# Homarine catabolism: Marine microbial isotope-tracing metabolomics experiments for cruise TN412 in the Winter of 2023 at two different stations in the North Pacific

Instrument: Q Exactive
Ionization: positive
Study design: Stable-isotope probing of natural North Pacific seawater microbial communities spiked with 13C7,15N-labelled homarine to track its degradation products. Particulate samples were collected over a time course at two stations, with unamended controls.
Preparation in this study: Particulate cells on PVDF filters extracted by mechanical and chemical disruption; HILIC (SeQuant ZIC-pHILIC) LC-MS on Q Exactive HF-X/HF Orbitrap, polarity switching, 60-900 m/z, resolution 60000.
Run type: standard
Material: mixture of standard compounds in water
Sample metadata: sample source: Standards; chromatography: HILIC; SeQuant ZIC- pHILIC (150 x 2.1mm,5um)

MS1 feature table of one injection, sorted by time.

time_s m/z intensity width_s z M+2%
650 168.113 3.8e4 5 - -
651 161.096 5.0e4 48 - -
652 183.086 1.9e5 14 - -
652 194.078 1.1e5 10 - -
652 245.048 9.7e4 12 - -
652 270.148 8.3e4 18 - -
652 165.076 6.6e4 12 - -
652 200.113 5.7e4 6 - -
652 125.108 4.5e4 27 - -
653 257.153 6.0e4 8 - -
653 116.107 4.2e4 65 - -
654 152.057 1.4e5 12 - -
654 368.037 1.3e5 13 - -
654 448.162 5.9e4 14 - -
654 252.068 4.6e4 6 - -
654 230.248 3.5e4 19 - -
654 129.055 3.2e4 5 - -
655 73.532 4.5e4 13 - -
655 142.086 4.0e4 13 - -
655 226.108 3.3e4 31 - -
655 91.055 1.5e5 4 - -
655 147.115 1.2e5 17 - -
655 213.094 7.1e4 5 - -
655 228.232 4.2e4 36 - -
655 354.098 3.3e4 5 - -
655 145.660 3.0e4 6 - -
655 97.089 2.9e4 6 - -
655 226.180 2.9e4 44 - -
656 113.110 1.3e5 34 - -
656 73.065 4.1e4 43 - -
656 93.041 4.1e4 9 - -
656 343.296 3.7e4 26 - -
656 248.170 3.7e4 19 - -
656 105.045 3.6e4 24 - -
656 338.056 2.9e4 18 - -
656 126.092 2.7e4 36 - -
657 400.244 3.9e4 72 - -
657 117.102 3.3e4 14 - -
658 94.546 7.4e4 20 - -
658 362.086 3.4e4 9 - -
658 199.181 3.0e4 6 - -
659 450.077 8.6e4 14 1 -
659 284.295 6.3e4 68 - -
659 274.057 4.3e4 20 - -
659 313.176 4.1e4 14 - -
659 156.052 3.6e4 7 - -
659 164.136 3.3e4 20 - -
659 341.104 3.0e4 38 - -
659 431.033 2.9e4 10 - -
659 191.111 2.6e4 30 - -
660 204.053 9.2e4 18 - -
660 399.109 3.4e4 18 - -
660 185.077 3.1e4 4 - -
660 427.061 2.6e4 6 - -
660 142.002 2.4e4 10 - -
661 95.050 8.8e4 5 - -
661 102.128 2.9e4 44 - -
661 236.953 2.8e4 11 - -
662 186.944 5.1e4 20 - -
662 103.051 4.1e4 17 - -
662 62.982 4.0e4 20 - -
662 353.936 3.7e4 41 - -
662 158.154 3.6e4 9 - -
663 60.058 4.3e4 13 - -
663 339.264 3.2e4 36 - -
663 157.097 3.0e4 31 - -
664 64.017 6.4e4 15 - -
664 238.988 4.1e4 13 - -
664 304.248 2.5e4 14 - -
665 97.076 1.1e5 5 - -
665 137.082 1.1e5 5 - -
665 123.067 7.7e4 6 - -
665 180.044 6.8e4 18 - -
665 112.051 5.6e4 5 - -
665 201.039 3.0e4 20 - -
665 153.077 3.0e4 8 - -
665 163.033 2.9e4 14 - -
665 99.067 2.7e4 6 - -
665 160.097 2.5e4 13 - -
666 144.982 1.9e5 106 - -
666 213.094 4.2e4 10 - -
666 383.218 3.4e4 58 - -
666 219.990 3.1e4 72 - -
666 198.008 3.0e4 7 - -
666 101.985 2.6e4 28 - -
666 98.995 2.4e4 17 - -
667 124.004 5.3e4 16 - -
667 324.077 4.5e4 45 - -
667 336.326 3.5e4 29 - -
667 167.068 2.4e4 33 - -
667 113.109 9.5e4 4 - -
667 67.055 4.3e4 42 - -
667 123.007 4.2e4 17 - -
667 140.107 2.8e4 16 - -
667 245.096 2.6e4 12 - -
668 101.060 2.6e4 22 - -
669 178.963 2.4e4 6 - -
670 95.050 8.9e4 11 - -
670 94.546 5.6e4 17 - -
671 241.155 6.4e4 46 - -
